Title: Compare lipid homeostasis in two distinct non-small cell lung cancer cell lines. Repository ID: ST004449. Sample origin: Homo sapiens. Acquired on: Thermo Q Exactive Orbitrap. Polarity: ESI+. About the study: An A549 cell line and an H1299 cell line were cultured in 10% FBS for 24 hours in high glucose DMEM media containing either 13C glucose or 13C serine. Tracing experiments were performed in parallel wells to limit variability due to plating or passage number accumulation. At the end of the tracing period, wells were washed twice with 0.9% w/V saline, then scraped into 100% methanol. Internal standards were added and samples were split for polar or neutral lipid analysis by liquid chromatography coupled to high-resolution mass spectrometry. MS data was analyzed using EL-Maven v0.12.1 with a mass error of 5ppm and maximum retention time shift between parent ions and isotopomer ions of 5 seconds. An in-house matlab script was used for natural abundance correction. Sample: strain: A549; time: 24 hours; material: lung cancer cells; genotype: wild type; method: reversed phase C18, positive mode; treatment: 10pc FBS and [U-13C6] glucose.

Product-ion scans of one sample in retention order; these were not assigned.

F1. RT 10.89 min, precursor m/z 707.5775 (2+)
peaks <- data.frame(moz = c(184.0731, 86.0962, 124.9994, 146.9811, 60.0807, 185.0760),
  relInt = c(100, 10, 4, 3, 2, 2))

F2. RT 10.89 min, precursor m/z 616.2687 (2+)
peaks <- data.frame(moz = c(57.0700, 71.0853, 95.0852, 69.0697, 67.0542, 81.0697, 109.1007, 83.0851, 121.1020, 123.1174, 105.0697, 582.3416, 147.1148, 330.2976, 325.5643, 107.0857, 270.2509, 91.0544, 160.1510, 175.7164, 177.1464, 135.3607, 90.1713, 142.8408, 124.0615, 73.9189),
  relInt = c(100, 88, 87, 79, 79, 69, 64, 64, 48, 47, 45, 44, 43, 43, 42, 39, 39, 39, 36, 36, 35, 34, 33, 33, 32, 30))

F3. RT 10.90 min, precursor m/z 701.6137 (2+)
peaks <- data.frame(moz = c(184.0730, 86.0962, 124.9994, 384.3245),
  relInt = c(100, 7, 3, 2))

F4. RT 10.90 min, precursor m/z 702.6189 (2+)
peaks <- data.frame(moz = c(184.0730, 185.0765, 86.0962, 124.9995),
  relInt = c(100, 16, 7, 4))

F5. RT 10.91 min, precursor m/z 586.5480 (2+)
peaks <- data.frame(moz = c(586.5498, 81.0698, 95.0854, 69.0700, 83.0852, 97.1010, 55.0544, 109.1010, 57.0700, 67.0542, 59.0766, 58.0733, 73.0921, 71.0855, 83.0763, 87.1078, 121.1012, 72.0887, 93.0696, 245.2558, 135.1165, 97.0922, 98.0956, 123.1169, 99.0989, 111.1074, 74.0955, 483.4151, 91.9974, 60.0800, 293.5304, 149.1319, 89.1150, 85.0920, 96.0886, 111.1171),
  relInt = c(100, 51, 47, 40, 35, 32, 29, 29, 27, 25, 25, 24, 24, 23, 23, 19, 19, 16, 16, 15, 14, 14, 12, 12, 10, 10, 10, 9, 9, 9, 8, 8, 8, 8, 8, 8))

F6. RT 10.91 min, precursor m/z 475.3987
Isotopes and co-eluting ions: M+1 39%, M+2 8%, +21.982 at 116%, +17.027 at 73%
peaks <- data.frame(moz = c(171.0136, 153.0032, 155.0185, 239.1128, 475.3950, 396.2463, 144.1324, 295.8488, 51.0452),
  relInt = c(100, 18, 17, 16, 12, 8, 7, 6, 5))

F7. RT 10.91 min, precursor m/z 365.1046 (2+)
peaks <- data.frame(moz = c(203.0522, 365.1043, 185.0417),
  relInt = c(100, 97, 42))

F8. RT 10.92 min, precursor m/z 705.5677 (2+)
peaks <- data.frame(moz = c(184.0731, 86.0963, 124.9997, 185.0762),
  relInt = c(100, 8, 3, 3))

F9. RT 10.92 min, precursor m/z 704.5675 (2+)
peaks <- data.frame(moz = c(184.0731, 185.0766, 186.0778, 86.0961, 124.9996, 146.9816),
  relInt = c(100, 16, 11, 8, 3, 2))

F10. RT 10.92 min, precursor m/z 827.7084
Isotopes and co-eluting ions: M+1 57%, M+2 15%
peaks <- data.frame(moz = c(827.7000, 184.0735, 549.4831, 545.4501, 95.0855, 619.9153, 591.5510, 109.1006, 81.0702, 275.1372, 97.1007, 130.0489, 83.0858, 123.0029),
  relInt = c(100, 53, 24, 23, 21, 19, 18, 17, 16, 15, 15, 15, 14, 14))

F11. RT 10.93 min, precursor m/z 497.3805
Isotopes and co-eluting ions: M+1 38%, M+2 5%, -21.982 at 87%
peaks <- data.frame(moz = c(497.3785, 91.9982, 322.8885, 387.9289),
  relInt = c(100, 46, 23, 23))

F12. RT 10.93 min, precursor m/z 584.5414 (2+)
peaks <- data.frame(moz = c(584.5416, 95.0854, 81.0697, 69.0698, 67.0542, 83.0854, 97.1010, 121.1009, 57.0700, 72.0889, 265.2527, 109.1009, 71.0855, 97.0922, 55.0544, 91.9912, 96.0887, 149.1332, 58.0734, 135.1169, 88.8399, 123.1161, 112.1109, 342.2969, 121.1371, 186.8899, 158.0190, 248.5029, 371.0328, 75.1369, 71.0764, 100.6748, 103.0537, 83.0767, 82.0205, 174.1851),
  relInt = c(100, 60, 53, 45, 43, 43, 38, 31, 29, 29, 26, 25, 24, 24, 22, 21, 17, 16, 16, 15, 15, 15, 14, 14, 14, 14, 13, 13, 13, 12, 12, 12, 12, 12, 12, 11))

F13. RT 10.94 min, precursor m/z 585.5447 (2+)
peaks <- data.frame(moz = c(585.5470, 95.0854, 69.0699, 83.0854, 81.0696, 58.0734, 57.0700, 67.0542, 109.1011, 97.1010, 55.0543, 59.0766, 73.0919, 98.0953, 121.1009, 364.3679, 99.0988, 112.1110, 107.0850, 85.1010, 323.8047, 98.6267, 71.0852, 151.1521, 412.9703, 190.5339, 60.2177, 214.9835, 55.2946, 192.9863, 113.8786, 157.9980, 75.4125, 127.1721, 51.5456, 98.1051),
  relInt = c(100, 58, 50, 39, 33, 31, 30, 29, 29, 25, 24, 22, 19, 18, 17, 17, 17, 16, 15, 14, 14, 14, 14, 14, 13, 13, 12, 12, 12, 12, 12, 12, 12, 11, 11, 11))

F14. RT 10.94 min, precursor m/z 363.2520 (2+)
peaks <- data.frame(moz = c(149.0231, 57.0700, 99.1165),
  relInt = c(100, 93, 2))

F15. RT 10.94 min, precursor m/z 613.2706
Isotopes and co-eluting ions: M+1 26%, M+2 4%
peaks <- data.frame(moz = c(57.0701, 95.0853, 91.9913, 81.0698, 85.1009, 239.2351, 505.5196, 71.0857, 580.0417, 109.1010, 429.3265, 441.8313, 218.2087, 83.0853, 67.0543, 53.9712),
  relInt = c(100, 95, 87, 83, 80, 57, 56, 49, 48, 48, 47, 47, 44, 38, 35, 34))

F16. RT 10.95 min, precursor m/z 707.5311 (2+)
peaks <- data.frame(moz = c(184.0731, 86.0962, 124.9996),
  relInt = c(100, 8, 4))

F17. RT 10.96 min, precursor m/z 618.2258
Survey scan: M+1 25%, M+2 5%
peaks <- data.frame(moz = c(95.0854, 618.2209, 69.0698, 81.0700, 91.9976, 109.1011, 83.0853, 67.0541, 57.0699, 107.0852, 71.0856, 103.1051, 55.0544),
  relInt = c(100, 86, 86, 82, 68, 65, 63, 62, 46, 41, 37, 31, 30))

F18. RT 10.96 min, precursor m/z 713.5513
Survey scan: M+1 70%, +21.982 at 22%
peaks <- data.frame(moz = c(184.0731, 86.0962, 185.0767, 124.9997, 60.0809),
  relInt = c(100, 8, 4, 4, 2))

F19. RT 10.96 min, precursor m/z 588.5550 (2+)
peaks <- data.frame(moz = c(588.5544, 95.0854, 69.0698, 81.0700, 97.1010, 83.0854, 59.0766, 60.0800, 67.0542, 58.0734, 135.1166, 109.1009, 73.0920, 121.1012, 55.0543, 93.0698, 74.0955, 98.0953, 57.0699, 75.0984, 107.0857, 71.0856, 265.2523, 247.2635, 113.1139, 89.1142, 111.1161, 72.0886, 97.0919, 186.9420, 71.0763, 247.2400, 83.0769, 86.0952, 91.9911, 100.1021),
  relInt = c(100, 47, 46, 37, 35, 33, 28, 25, 25, 23, 21, 21, 19, 19, 19, 14, 14, 13, 12, 11, 11, 11, 10, 10, 10, 10, 9, 9, 8, 8, 8, 8, 7, 7, 7, 7))

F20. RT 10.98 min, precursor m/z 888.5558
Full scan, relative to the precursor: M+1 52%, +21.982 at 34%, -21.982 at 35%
peaks <- data.frame(moz = c(283.0184, 606.5422, 95.0854, 628.5252, 265.0071, 81.0697, 83.0853, 67.0541, 69.0698, 203.0521, 109.1009, 97.1010, 135.1167, 121.1010, 444.2427, 119.0857, 93.0699),
  relInt = c(100, 13, 6, 6, 5, 5, 5, 4, 4, 4, 4, 3, 3, 3, 2, 2, 2))

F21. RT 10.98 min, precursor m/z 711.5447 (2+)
peaks <- data.frame(moz = c(184.0732, 86.0963, 185.0764, 124.9997),
  relInt = c(100, 8, 4, 3))

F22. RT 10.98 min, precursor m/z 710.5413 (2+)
peaks <- data.frame(moz = c(184.0731, 86.0963, 185.0768, 124.9995),
  relInt = c(100, 9, 6, 5))

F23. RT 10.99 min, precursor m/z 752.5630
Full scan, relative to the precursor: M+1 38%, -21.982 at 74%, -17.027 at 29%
peaks <- data.frame(moz = c(752.5630, 184.0735, 526.3730, 91.9976),
  relInt = c(100, 7, 5, 4))

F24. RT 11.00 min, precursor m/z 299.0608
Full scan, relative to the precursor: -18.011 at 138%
peaks <- data.frame(moz = c(285.0271, 283.0487, 299.0613, 268.9959, 73.0467, 91.0572, 267.0162, 284.0286, 222.0370, 251.1733, 72.9816, 91.9965),
  relInt = c(100, 46, 26, 20, 10, 9, 8, 6, 6, 5, 5, 5))

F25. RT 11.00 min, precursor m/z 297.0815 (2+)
peaks <- data.frame(moz = c(299.0610, 283.0298, 281.0503, 266.9984, 91.0573, 73.0467),
  relInt = c(100, 17, 10, 4, 3, 2))

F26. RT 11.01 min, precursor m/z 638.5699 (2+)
peaks <- data.frame(moz = c(352.3409, 91.0541, 119.0853, 105.0697, 133.1010, 59.0767, 93.0698, 67.0542, 79.0541, 95.0855, 81.0697, 638.5674, 73.0922, 58.0733, 60.0800, 74.0956, 203.1794, 69.0699, 88.1110, 131.0856, 121.1009, 57.0700, 98.0954, 83.0765, 99.0987, 72.0887, 351.3383, 117.0698, 107.0854, 113.1145, 55.0544, 147.1166, 87.1077, 89.1145, 109.1011, 145.1012),
  relInt = c(100, 63, 47, 42, 41, 40, 37, 36, 35, 35, 34, 31, 30, 28, 26, 22, 18, 18, 18, 16, 16, 16, 15, 15, 15, 15, 14, 12, 12, 12, 12, 12, 11, 11, 11, 11))

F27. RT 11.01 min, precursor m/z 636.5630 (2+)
peaks <- data.frame(moz = c(350.3344, 91.0541, 119.0852, 105.0698, 67.0542, 81.0697, 95.0854, 59.0767, 93.0697, 58.0734, 79.0541, 636.5651, 133.1011, 72.0888, 73.0921, 57.0700, 97.0920, 131.0852, 203.1786, 349.3315, 107.0854, 60.0800, 117.0697, 69.0698, 98.0954, 87.1077, 74.0954, 121.1008, 147.1165, 71.0854, 55.0543, 83.0765, 109.1011, 88.1111, 97.0647, 86.1044),
  relInt = c(100, 67, 49, 46, 44, 41, 40, 38, 37, 37, 36, 30, 30, 28, 27, 23, 22, 18, 18, 18, 17, 17, 17, 16, 16, 15, 15, 14, 13, 12, 12, 12, 12, 12, 12, 11))

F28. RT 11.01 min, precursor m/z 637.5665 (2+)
peaks <- data.frame(moz = c(351.3374, 91.0541, 119.0852, 105.0697, 67.0542, 59.0767, 93.0697, 95.0854, 81.0697, 74.0953, 79.0541, 73.0921, 133.1008, 637.5643, 58.0734, 203.1796, 350.3340, 60.0801, 88.1110, 72.0887, 131.0855, 100.1116, 107.0854, 87.1077, 121.1010, 69.0698, 109.1009, 98.0954, 55.0543, 117.0697, 147.1165, 113.1143, 97.0921, 89.1142, 99.0986, 405.3478),
  relInt = c(100, 60, 49, 42, 42, 41, 36, 35, 34, 33, 31, 29, 29, 28, 27, 24, 22, 22, 19, 18, 18, 17, 17, 16, 14, 13, 13, 13, 13, 13, 12, 12, 12, 12, 11, 11))

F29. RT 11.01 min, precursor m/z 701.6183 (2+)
peaks <- data.frame(moz = c(184.0730, 86.0963, 384.3249, 124.9996, 401.3508),
  relInt = c(100, 8, 7, 3, 3))

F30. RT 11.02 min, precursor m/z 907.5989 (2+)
peaks <- data.frame(moz = c(344.3139, 630.5427, 95.0852, 71.0854, 81.0697, 91.0539, 119.0853, 67.0541, 85.1009, 203.1789, 109.1008, 133.1009, 93.0698, 105.0699, 79.0539, 97.1008, 69.0697, 83.0853, 123.1164, 107.0853, 398.3230, 269.2256, 117.0698, 131.0853, 147.1162, 121.1011, 171.1159, 267.2672, 143.0852, 111.1165, 145.1015, 97.0643, 137.1324, 161.1328, 343.3096, 184.0733),
  relInt = c(100, 99, 37, 28, 27, 21, 20, 19, 17, 16, 16, 15, 15, 14, 13, 11, 11, 10, 9, 8, 8, 7, 6, 6, 6, 6, 5, 4, 4, 4, 4, 4, 4, 4, 4, 3))

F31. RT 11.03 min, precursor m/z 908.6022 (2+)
peaks <- data.frame(moz = c(631.5467, 344.3146, 345.3176, 95.0853, 71.0855, 81.0698, 91.0540, 85.1010, 630.5419, 203.1795, 67.0542, 109.1010, 97.1009, 105.0698, 69.0700, 119.0859, 93.0699, 133.1010, 121.1007, 79.0541, 83.0855, 147.1157, 107.0858, 399.3271, 82.0730, 123.1161, 171.1161, 111.1162, 174.4713, 259.8146, 769.7132, 269.2254, 183.7585, 154.6567, 441.3845, 283.0190),
  relInt = c(100, 56, 52, 30, 29, 21, 19, 18, 18, 16, 15, 13, 12, 11, 11, 9, 9, 9, 9, 9, 9, 7, 6, 6, 6, 6, 6, 6, 5, 5, 5, 5, 5, 5, 5, 5))

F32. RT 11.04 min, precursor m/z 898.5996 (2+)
peaks <- data.frame(moz = c(352.3410, 638.5713, 81.0696, 67.0544, 95.0856, 91.0540, 119.0853, 269.2256, 93.0697, 351.3369, 133.1011, 283.0177, 601.5181, 105.0696, 69.0697, 121.1008, 203.1792, 107.0851, 599.5012, 131.0853, 79.0541, 73.0923, 147.1170, 135.1167, 117.0697, 406.3500, 109.1010, 98.0952, 83.0853, 84.0799, 346.2717, 99.0989, 163.1478, 75.0988, 87.1080, 287.2361),
  relInt = c(100, 57, 28, 27, 25, 24, 22, 21, 21, 18, 17, 17, 17, 17, 15, 15, 15, 12, 12, 12, 11, 11, 11, 10, 9, 9, 9, 9, 9, 9, 8, 8, 8, 7, 7, 7))

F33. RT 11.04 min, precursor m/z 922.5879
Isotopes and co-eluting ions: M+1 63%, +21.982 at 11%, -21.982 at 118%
peaks <- data.frame(moz = c(283.0182, 662.5615, 203.0523, 265.0078, 640.5700, 354.3483, 93.0698, 105.0700, 119.0852, 91.0540, 284.0201, 358.3578, 79.0540, 440.9042),
  relInt = c(100, 11, 6, 5, 4, 4, 4, 3, 3, 3, 3, 2, 2, 2))

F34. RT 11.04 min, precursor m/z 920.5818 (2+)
peaks <- data.frame(moz = c(283.0182, 660.5526, 638.5703, 203.0524, 643.5826, 284.0210, 79.0539, 91.0540, 119.0854, 352.3381, 265.0076, 67.0540, 356.3548, 91.9912, 357.3577, 81.0696, 105.0695, 215.6583, 95.0853, 215.5834, 520.0347, 762.9114, 120.9661),
  relInt = c(100, 15, 8, 5, 5, 5, 5, 5, 4, 4, 4, 4, 3, 3, 3, 2, 2, 2, 2, 2, 2, 2, 2))

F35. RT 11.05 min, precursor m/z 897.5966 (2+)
peaks <- data.frame(moz = c(351.3372, 637.5690, 350.3353, 203.1794, 133.1010, 95.0854, 269.2250, 67.0541, 81.0697, 105.0696, 119.0857, 283.0178, 93.0698, 91.0540, 79.0541, 131.0853, 695.6805, 287.2352, 186.6324, 88.1114, 131.9428, 171.1159, 100.1024, 621.7285, 161.1319, 394.1846, 135.0801, 850.8474, 371.2478, 173.6304, 121.4151, 239.4899, 247.9021, 127.4852, 66.1323),
  relInt = c(100, 71, 42, 27, 25, 22, 22, 21, 21, 20, 17, 16, 16, 14, 13, 12, 10, 10, 9, 9, 9, 9, 9, 9, 9, 8, 8, 8, 8, 8, 8, 7, 7, 7, 6))

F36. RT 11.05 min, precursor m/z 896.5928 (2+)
peaks <- data.frame(moz = c(350.3344, 636.5656, 349.3312, 269.2253, 91.0539, 283.0190, 95.0853, 119.0853, 133.1010, 81.0697, 67.0541, 105.0692, 79.0541, 93.0699, 98.9841, 404.3447, 131.0847, 123.1163, 432.1117, 107.0854, 121.1009, 348.3219, 346.2685, 72.0887, 145.1012, 204.8190, 287.2370, 189.1636, 117.0702, 73.0922, 97.0920, 254.2743, 161.1321, 83.0767, 111.1074, 98.7570),
  relInt = c(100, 48, 24, 20, 19, 18, 17, 16, 14, 14, 14, 13, 13, 12, 9, 9, 8, 8, 8, 8, 8, 8, 7, 7, 7, 7, 7, 7, 7, 7, 6, 6, 6, 6, 6, 5))

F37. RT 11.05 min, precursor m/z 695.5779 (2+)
peaks <- data.frame(moz = c(184.0731, 86.0963, 272.3153, 271.3124, 124.9998, 60.0808, 273.3180),
  relInt = c(100, 8, 6, 5, 4, 2, 2))

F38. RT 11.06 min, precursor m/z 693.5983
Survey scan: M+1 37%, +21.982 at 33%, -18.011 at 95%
peaks <- data.frame(moz = c(271.3117, 184.0730, 259.3117, 289.3224, 513.5364, 242.2469),
  relInt = c(100, 20, 10, 10, 5, 2))

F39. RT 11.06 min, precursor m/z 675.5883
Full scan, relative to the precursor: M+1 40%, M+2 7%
peaks <- data.frame(moz = c(271.3118, 259.3119, 289.3224, 497.5410, 495.5266),
  relInt = c(100, 10, 8, 3, 2))

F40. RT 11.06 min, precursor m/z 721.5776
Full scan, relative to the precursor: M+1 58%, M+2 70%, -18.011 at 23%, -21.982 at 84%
peaks <- data.frame(moz = c(184.0730, 86.0962, 185.0770, 124.9997),
  relInt = c(100, 8, 4, 4))
